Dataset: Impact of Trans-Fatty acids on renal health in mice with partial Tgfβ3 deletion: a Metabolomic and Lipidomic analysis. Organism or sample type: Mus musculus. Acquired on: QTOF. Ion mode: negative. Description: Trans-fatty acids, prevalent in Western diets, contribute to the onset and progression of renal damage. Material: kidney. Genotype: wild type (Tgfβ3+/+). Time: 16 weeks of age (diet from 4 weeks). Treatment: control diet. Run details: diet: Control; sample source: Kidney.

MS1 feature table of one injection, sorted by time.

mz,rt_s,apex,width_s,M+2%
528.309,133,2.7e3,20,-
239.905,133,1.6e3,58,-
174.987,133,1.0e3,14,-
362.237,135,2.0e3,7,-
592.265,138,1.8e3,7,-
624.203,139,1.5e3,7,-
600.203,141,1.8e3,7,-
244.975,141,1.4e3,57,-
553.314,141,1.0e3,24,-
353.207,142,2.3e3,47,-
295.228,142,1.7e3,6,-
176.950,142,1.3e3,19,-
645.202,142,1.3e3,8,-
403.048,143,1.8e3,342,-
520.386,143,1.4e3,5,-
330.031,144,1.9e3,306,-
305.216,144,1.2e3,9,-
504.310,146,3.4e3,11,-
172.868,147,1.0e3,51,-
557.289,148,2.5e3,8,-
255.942,148,1.0e3,122,-
311.963,149,1.1e3,237,-
469.285,150,2.4e3,8,-
502.292,150,1.0e3,7,-
237.020,150,1.0e3,152,-
513.311,151,1.4e3,7,-
331.028,151,1.3e3,279,-
407.188,151,1.1e3,8,-
336.864,151,1.1e3,58,-
244.977,152,1.4e3,9,-
509.289,153,3.7e3,10,-
388.253,153,1.1e3,6,-
590.346,154,2.6e3,13,-
271.228,154,1.2e3,7,-
292.983,154,1.1e3,56,-
526.294,157,2.4e3,7,-
734.144,157,2.0e3,18,-
597.202,157,1.7e3,7,-
520.266,158,2.7e3,7,-
1019.957,158,2.6e3,177,-
